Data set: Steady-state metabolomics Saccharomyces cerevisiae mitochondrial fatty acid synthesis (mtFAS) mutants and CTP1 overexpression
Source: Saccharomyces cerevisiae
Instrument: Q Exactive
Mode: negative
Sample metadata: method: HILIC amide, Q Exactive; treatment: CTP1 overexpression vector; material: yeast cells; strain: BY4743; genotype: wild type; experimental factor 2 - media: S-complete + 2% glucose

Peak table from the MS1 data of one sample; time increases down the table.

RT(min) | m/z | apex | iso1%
1.78 | 224.094 | 4.2e6 | -
1.78 | 146.047 | 4.2e6 | -
1.78 | 134.060 | 4.2e6 | -
1.78 | 132.021 | 4.2e6 | -
1.78 | 187.074 | 4.0e6 | -
1.78 | 197.083 | 3.9e6 | -
1.78 | 144.021 | 3.7e6 | -
1.78 | 164.047 | 3.6e6 | -
1.78 | 243.100 | 3.5e6 | -
1.78 | 150.031 | 3.3e6 | -
1.79 | 221.155 | 1.4e7 | 12
1.79 | 581.049 | 1.1e7 | -
1.79 | 164.084 | 6.9e6 | -
1.79 | 150.009 | 3.6e6 | -
1.79 | 220.147 | 3.5e6 | -
1.79 | 222.078 | 4.2e6 | -
1.79 | 255.100 | 3.7e6 | -
1.79 | 158.055 | 3.7e6 | -
1.80 | 146.036 | 1.6e7 | -
1.80 | 225.089 | 1.4e7 | 14
1.80 | 184.063 | 1.3e7 | -
1.80 | 237.089 | 9.8e6 | -
1.80 | 158.047 | 9.3e6 | -
1.80 | 147.031 | 8.8e6 | -
1.80 | 161.047 | 7.9e6 | -
1.80 | 202.074 | 7.2e6 | -
1.80 | 170.047 | 6.9e6 | -
1.80 | 214.073 | 6.8e6 | -
1.80 | 223.074 | 6.4e6 | -
1.80 | 117.021 | 5.9e6 | -
1.80 | 190.074 | 4.4e6 | -
1.80 | 199.074 | 4.4e6 | -
1.80 | 185.047 | 4.3e6 | -
1.80 | 195.068 | 4.3e6 | -
1.80 | 197.058 | 4.2e6 | -
1.80 | 199.063 | 4.1e6 | -
1.80 | 212.058 | 4.0e6 | -
1.80 | 226.073 | 4.0e6 | -
1.80 | 229.084 | 3.9e6 | -
1.80 | 160.063 | 3.8e6 | -
1.80 | 241.084 | 3.7e6 | -
1.80 | 148.063 | 3.6e6 | -
1.80 | 135.032 | 3.5e6 | -
1.80 | 249.089 | 3.5e6 | -
1.80 | 120.021 | 9.6e6 | -
1.80 | 159.031 | 8.2e6 | -
1.80 | 108.021 | 5.7e6 | -
1.80 | 144.044 | 4.5e6 | -
1.80 | 188.094 | 4.4e6 | -
1.80 | 121.028 | 3.9e6 | -
1.80 | 124.015 | 3.4e6 | -
1.81 | 298.046 | 1.6e7 | -
1.81 | 92.022 | 8.7e6 | -
1.81 | 461.043 | 5.5e6 | -
1.81 | 248.080 | 3.3e6 | -
1.81 | 314.077 | 1.4e7 | -
1.81 | 315.075 | 1.0e7 | -
1.81 | 205.165 | 7.0e6 | -
1.81 | 93.019 | 6.1e6 | -
1.82 | 82.030 | 5.8e6 | -
1.82 | 433.155 | 2.2e7 | 15
1.82 | 279.233 | 2.1e7 | 19
1.82 | 299.044 | 1.2e7 | -
1.82 | 227.004 | 9.9e6 | -
1.82 | 269.248 | 5.0e6 | -
1.82 | 696.456 | 4.2e6 | 70
1.82 | 431.032 | 3.6e6 | -
1.83 | 417.322 | 1.4e7 | 32
1.83 | 359.047 | 1.0e7 | 21
1.83 | 301.166 | 8.4e6 | -
1.83 | 533.080 | 4.9e6 | -
1.83 | 371.066 | 4.8e6 | -
1.83 | 267.232 | 4.4e6 | -
1.83 | 171.103 | 4.4e6 | -
1.83 | 294.244 | 4.3e6 | -
1.83 | 287.222 | 3.3e6 | -
1.83 | 613.541 | 3.2e6 | -
1.83 | 185.083 | 9.0e6 | -
1.83 | 252.100 | 7.9e6 | -
1.83 | 182.047 | 6.8e6 | -
1.83 | 174.079 | 5.7e6 | -
1.83 | 227.105 | 4.8e6 | -
1.83 | 238.085 | 4.8e6 | -
1.83 | 228.089 | 4.5e6 | -
1.83 | 251.105 | 4.2e6 | -
1.83 | 266.116 | 4.0e6 | -
1.83 | 172.052 | 3.6e6 | -
1.83 | 278.116 | 3.4e6 | -
1.83 | 276.100 | 3.2e6 | -
1.83 | 83.025 | 2.3e7 | -
1.83 | 318.255 | 4.4e6 | -
1.83 | 131.041 | 4.4e6 | -
1.83 | 320.270 | 4.2e6 | -
1.84 | 553.251 | 5.6e6 | -
1.84 | 615.353 | 5.0e6 | 38
1.84 | 628.469 | 4.1e6 | 45
1.84 | 211.134 | 4.0e6 | -
1.84 | 325.275 | 3.4e6 | -
1.85 | 285.207 | 9.7e6 | -
1.85 | 509.028 | 7.7e6 | -
1.85 | 201.113 | 5.7e6 | -
1.85 | 613.338 | 4.8e6 | 44
1.85 | 388.024 | 4.5e6 | -
1.85 | 267.196 | 8.6e6 | -
1.85 | 292.228 | 5.3e6 | -
1.85 | 389.291 | 5.0e6 | -
1.85 | 611.525 | 4.6e6 | -
1.85 | 683.416 | 3.8e6 | -
1.85 | 302.023 | 3.7e6 | -
1.86 | 82.030 | 4.3e6 | -
1.86 | 82.041 | 3.3e6 | -
1.86 | 389.021 | 3.2e6 | -
1.87 | 387.024 | 1.5e7 | -
1.87 | 82.954 | 1.3e7 | -
1.87 | 379.216 | 9.7e6 | -
1.87 | 241.217 | 8.9e6 | -
1.87 | 566.997 | 3.2e6 | -
1.87 | 341.270 | 3.3e6 | -
1.87 | 74.160 | 4.4e6 | -
1.88 | 116.929 | 2.1e7 | -
1.88 | 82.954 | 1.4e7 | -
1.88 | 110.958 | 9.4e6 | -
1.88 | 279.123 | 6.8e6 | -
1.88 | 126.905 | 5.4e6 | -
1.88 | 358.014 | 3.4e6 | -
1.88 | 449.173 | 2.3e7 | 32
1.88 | 499.364 | 1.5e7 | 23
1.88 | 513.122 | 1.1e7 | -
1.88 | 159.082 | 7.3e6 | -
1.88 | 695.453 | 6.9e6 | -
1.88 | 432.288 | 4.8e6 | -
1.88 | 671.311 | 4.1e6 | -
1.89 | 641.405 | 1.9e7 | 44
1.89 | 249.150 | 3.2e6 | -
1.89 | 301.023 | 1.5e7 | -
1.89 | 155.072 | 7.8e6 | -
1.89 | 335.152 | 6.6e6 | 47
1.89 | 477.181 | 3.7e6 | -
1.89 | 299.250 | 3.5e6 | -
1.89 | 194.119 | 3.3e6 | -
1.90 | 414.200 | 2.0e7 | 16
1.90 | 445.186 | 4.4e6 | -
1.90 | 541.374 | 3.2e6 | -
1.90 | 357.014 | 1.0e7 | -
1.90 | 446.192 | 4.2e6 | -
1.90 | 134.895 | 5.9e6 | -
1.90 | 213.186 | 5.8e6 | -
1.90 | 91.055 | 3.5e6 | -
1.91 | 163.040 | 7.1e6 | -
1.91 | 485.348 | 6.1e6 | -
1.91 | 261.016 | 5.5e6 | -
1.91 | 165.056 | 4.8e6 | -
1.91 | 283.228 | 4.1e6 | -
1.92 | 295.228 | 2.3e7 | 19
1.92 | 429.190 | 1.8e7 | -
1.92 | 284.974 | 1.1e7 | -
1.92 | 448.137 | 7.6e6 | -
1.92 | 639.404 | 5.5e6 | 50
1.92 | 433.317 | 4.7e6 | 37
1.92 | 179.020 | 4.2e6 | -
1.92 | 429.300 | 4.0e6 | -
1.92 | 132.996 | 3.6e6 | -
1.92 | 109.041 | 2.2e7 | -
1.92 | 136.052 | 9.6e6 | -
1.94 | 421.155 | 2.1e7 | -
1.94 | 243.196 | 2.1e7 | 14
1.94 | 431.184 | 1.8e7 | 17
1.94 | 331.016 | 1.6e7 | 24
1.94 | 448.174 | 7.8e6 | -
1.94 | 386.182 | 6.6e6 | -
1.94 | 284.223 | 4.6e6 | -
1.94 | 150.989 | 3.8e6 | -
1.94 | 117.021 | 5.3e6 | -
1.94 | 108.021 | 5.1e6 | -
1.94 | 104.026 | 4.3e6 | -
1.94 | 151.007 | 5.7e6 | -
1.94 | 585.357 | 4.7e6 | -
1.94 | 457.150 | 3.2e6 | -
1.95 | 385.178 | 2.5e7 | -
1.95 | 355.168 | 1.5e7 | 24
1.95 | 187.134 | 8.8e6 | 17
1.95 | 150.009 | 5.1e6 | -
1.95 | 403.189 | 2.2e7 | 30
1.95 | 82.954 | 1.7e7 | -
1.95 | 129.056 | 1.6e7 | 8
1.95 | 221.155 | 1.6e7 | -
1.95 | 124.992 | 1.1e7 | -
1.95 | 134.895 | 9.5e6 | -
1.95 | 549.075 | 8.7e6 | -
1.95 | 513.122 | 8.0e6 | 41
1.95 | 234.001 | 7.7e6 | -
1.95 | 326.093 | 7.6e6 | 22
1.95 | 352.188 | 7.5e6 | -
1.95 | 84.951 | 7.1e6 | -
1.95 | 423.152 | 5.9e6 | -
1.95 | 331.204 | 4.4e6 | -
1.95 | 422.158 | 4.3e6 | -
1.95 | 296.119 | 4.2e6 | -
1.95 | 126.905 | 4.2e6 | -
1.95 | 333.220 | 3.8e6 | -
1.95 | 430.194 | 3.4e6 | -
1.95 | 365.164 | 3.3e6 | -
1.96 | 166.041 | 1.8e7 | -
1.96 | 226.007 | 1.1e7 | -
1.96 | 323.222 | 3.7e6 | -
1.97 | 358.993 | 2.4e7 | 27
1.97 | 185.155 | 6.9e6 | -
1.97 | 223.061 | 6.4e6 | -
1.97 | 82.954 | 5.8e6 | -
1.98 | 173.118 | 1.3e7 | -
1.98 | 343.285 | 4.4e6 | -
1.98 | 215.165 | 4.1e6 | -
1.98 | 441.337 | 1.3e7 | 33
1.98 | 256.192 | 3.3e6 | -
1.99 | 134.036 | 1.8e7 | 7
1.99 | 122.036 | 1.5e7 | -
1.99 | 92.026 | 1.4e7 | -
1.99 | 163.063 | 1.3e7 | -
1.99 | 146.036 | 1.2e7 | -
1.99 | 136.052 | 1.1e7 | -
1.99 | 155.037 | 9.0e6 | -
1.99 | 184.063 | 8.7e6 | -
1.99 | 169.052 | 8.2e6 | -
1.99 | 173.047 | 8.2e6 | -
1.99 | 161.047 | 8.0e6 | -
1.99 | 119.025 | 7.6e6 | -
1.99 | 120.021 | 6.8e6 | -
1.99 | 182.047 | 6.6e6 | -
1.99 | 147.031 | 6.4e6 | -
1.99 | 170.047 | 6.0e6 | -
1.99 | 159.031 | 6.0e6 | -
1.99 | 82.030 | 5.3e6 | -
1.99 | 115.030 | 4.9e6 | -
1.99 | 214.073 | 4.7e6 | -
1.99 | 132.021 | 3.5e6 | -
1.99 | 185.047 | 3.3e6 | -
1.99 | 150.031 | 3.2e6 | -
1.99 | 90.010 | 2.0e7 | -
1.99 | 116.026 | 1.5e7 | -
1.99 | 89.015 | 1.0e7 | -
1.99 | 225.089 | 1.0e7 | 12
1.99 | 107.025 | 8.0e6 | -
1.99 | 143.036 | 6.3e6 | -
1.99 | 82.041 | 4.8e6 | -
1.99 | 158.036 | 3.7e6 | -
2.00 | 395.244 | 2.3e7 | 25
2.00 | 300.262 | 2.3e7 | -
2.00 | 585.343 | 1.4e7 | 39
2.00 | 121.030 | 8.3e6 | -
2.01 | 135.045 | 6.4e6 | -
2.01 | 285.161 | 3.6e6 | -
2.01 | 287.223 | 2.2e7 | 19
2.01 | 241.181 | 7.6e6 | 13
2.01 | 629.169 | 6.4e6 | 26
2.01 | 489.213 | 5.7e6 | -
2.01 | 285.243 | 5.5e6 | -
2.01 | 158.061 | 4.1e6 | -
2.01 | 489.370 | 3.7e6 | -
2.01 | 169.124 | 1.8e7 | 11
2.01 | 302.022 | 4.1e6 | -
2.01 | 370.083 | 3.5e6 | -
2.02 | 134.895 | 1.3e7 | -
2.02 | 82.954 | 9.6e6 | -
2.02 | 159.103 | 6.3e6 | -
2.02 | 180.842 | 5.6e6 | -
2.02 | 110.958 | 5.1e6 | -
2.02 | 178.844 | 4.1e6 | -
2.02 | 209.155 | 4.6e6 | -
2.03 | 311.223 | 6.7e6 | -
2.03 | 472.197 | 4.0e6 | -
2.03 | 283.191 | 3.5e6 | -
2.03 | 315.100 | 1.5e7 | -
2.03 | 257.212 | 5.7e6 | -
2.03 | 238.109 | 5.5e6 | -
2.03 | 481.257 | 4.8e6 | 26
2.03 | 168.103 | 4.7e6 | -
2.03 | 509.288 | 3.7e6 | 31
2.04 | 389.291 | 4.0e6 | -
2.04 | 82.954 | 5.3e6 | -
2.05 | 89.015 | 1.3e7 | -
2.05 | 93.010 | 9.7e6 | -
2.05 | 120.021 | 8.1e6 | -
2.05 | 108.021 | 5.8e6 | -
2.05 | 205.073 | 4.6e6 | -
2.05 | 313.238 | 2.3e7 | 18
2.05 | 213.150 | 6.0e6 | -
2.05 | 82.041 | 5.9e6 | -
2.05 | 582.270 | 4.6e6 | 31
2.05 | 483.273 | 4.5e6 | -
2.05 | 643.434 | 3.7e6 | 37
2.05 | 431.258 | 3.6e6 | -
2.05 | 297.161 | 3.3e6 | -
2.06 | 243.196 | 1.2e7 | 17
2.06 | 557.312 | 3.6e6 | -
2.06 | 160.063 | 4.0e6 | -
2.06 | 230.105 | 3.3e6 | -
2.07 | 714.508 | 1.0e7 | 42
2.07 | 90.010 | 2.5e7 | -
2.07 | 133.052 | 2.4e7 | -
2.07 | 186.079 | 2.4e7 | 11
2.07 | 134.036 | 2.4e7 | -
2.07 | 198.079 | 2.2e7 | 11
2.07 | 147.068 | 2.1e7 | 8
2.07 | 116.026 | 2.1e7 | -
2.07 | 146.036 | 2.0e7 | 8
2.07 | 144.057 | 2.0e7 | 9
2.07 | 225.089 | 1.8e7 | -
2.07 | 155.037 | 1.8e7 | -
2.07 | 163.063 | 1.7e7 | 8
2.07 | 122.036 | 1.7e7 | -
2.07 | 92.026 | 1.7e7 | -
2.07 | 213.089 | 1.7e7 | 11
2.07 | 184.063 | 1.6e7 | -
2.07 | 210.079 | 1.4e7 | -
2.07 | 196.063 | 1.4e7 | -
2.07 | 237.089 | 1.4e7 | 10
2.07 | 169.052 | 1.4e7 | -
2.07 | 183.068 | 1.3e7 | -
2.07 | 182.047 | 1.3e7 | -
2.07 | 156.057 | 1.3e7 | -
2.07 | 175.063 | 1.2e7 | -
2.07 | 136.052 | 1.2e7 | -
2.07 | 200.094 | 1.1e7 | 11
2.07 | 211.074 | 1.1e7 | -
2.07 | 158.047 | 1.1e7 | -
2.07 | 173.047 | 1.1e7 | -
2.07 | 187.063 | 1.1e7 | -
2.07 | 173.083 | 1.0e7 | -
2.07 | 223.074 | 1.0e7 | -
2.07 | 252.100 | 1.0e7 | -
2.07 | 142.041 | 1.0e7 | -
2.07 | 185.083 | 9.6e6 | 17
2.07 | 161.047 | 9.6e6 | -
2.07 | 161.083 | 9.5e6 | -
2.07 | 160.052 | 9.3e6 | -
2.07 | 119.025 | 9.0e6 | -
2.07 | 212.094 | 8.9e6 | -
2.07 | 214.073 | 8.7e6 | -
2.07 | 189.078 | 8.7e6 | -
2.07 | 147.031 | 8.6e6 | -
2.07 | 170.047 | 8.3e6 | -
2.07 | 202.073 | 8.2e6 | -
2.07 | 149.047 | 8.1e6 | -
2.07 | 159.031 | 8.0e6 | -
2.07 | 115.030 | 7.5e6 | -
2.07 | 239.105 | 7.3e6 | -
2.07 | 264.100 | 7.0e6 | -
2.07 | 181.052 | 6.6e6 | -
2.07 | 158.036 | 6.4e6 | -
2.07 | 188.058 | 6.4e6 | -
2.07 | 141.021 | 6.2e6 | -
2.07 | 200.058 | 5.9e6 | -
2.07 | 174.079 | 5.8e6 | -
2.07 | 216.089 | 5.7e6 | -
2.07 | 117.021 | 5.6e6 | -
2.07 | 199.074 | 5.5e6 | -
2.07 | 104.026 | 5.3e6 | -
2.07 | 190.074 | 5.2e6 | -
2.07 | 224.094 | 5.1e6 | -
2.07 | 188.094 | 5.0e6 | -
2.07 | 187.074 | 4.9e6 | -
2.07 | 146.047 | 4.9e6 | -
2.07 | 195.068 | 4.9e6 | -
2.07 | 228.089 | 4.8e6 | -
2.07 | 249.089 | 4.8e6 | -
2.07 | 251.105 | 4.8e6 | -
2.07 | 222.078 | 4.7e6 | -
2.07 | 266.116 | 4.7e6 | -
2.07 | 172.052 | 4.7e6 | -
2.07 | 235.074 | 4.5e6 | -
2.07 | 241.084 | 4.4e6 | -
2.07 | 255.100 | 4.4e6 | -
2.07 | 134.060 | 4.4e6 | -
2.07 | 238.085 | 4.4e6 | -
2.07 | 227.105 | 4.4e6 | -
2.07 | 229.084 | 4.4e6 | -
2.07 | 164.047 | 4.3e6 | -
2.07 | 212.058 | 4.3e6 | -
2.07 | 278.116 | 4.3e6 | -
2.07 | 201.089 | 4.2e6 | -
2.07 | 243.100 | 4.2e6 | -
2.07 | 185.047 | 4.2e6 | -
2.07 | 199.063 | 4.1e6 | -
2.07 | 148.063 | 4.0e6 | -
2.07 | 162.079 | 4.0e6 | -
2.07 | 250.085 | 4.0e6 | -
2.07 | 276.100 | 3.9e6 | -
2.07 | 226.073 | 3.8e6 | -
2.07 | 135.068 | 3.8e6 | -
2.07 | 208.063 | 3.7e6 | -
2.07 | 197.083 | 3.7e6 | -
2.07 | 135.031 | 3.7e6 | -
2.07 | 204.089 | 3.6e6 | -
2.07 | 170.073 | 3.6e6 | -
2.07 | 154.041 | 3.5e6 | -
2.07 | 144.021 | 3.4e6 | -
2.07 | 197.058 | 3.4e6 | -
2.07 | 305.127 | 3.2e6 | -
2.07 | 267.100 | 3.2e6 | -
2.08 | 457.332 | 9.1e6 | 31
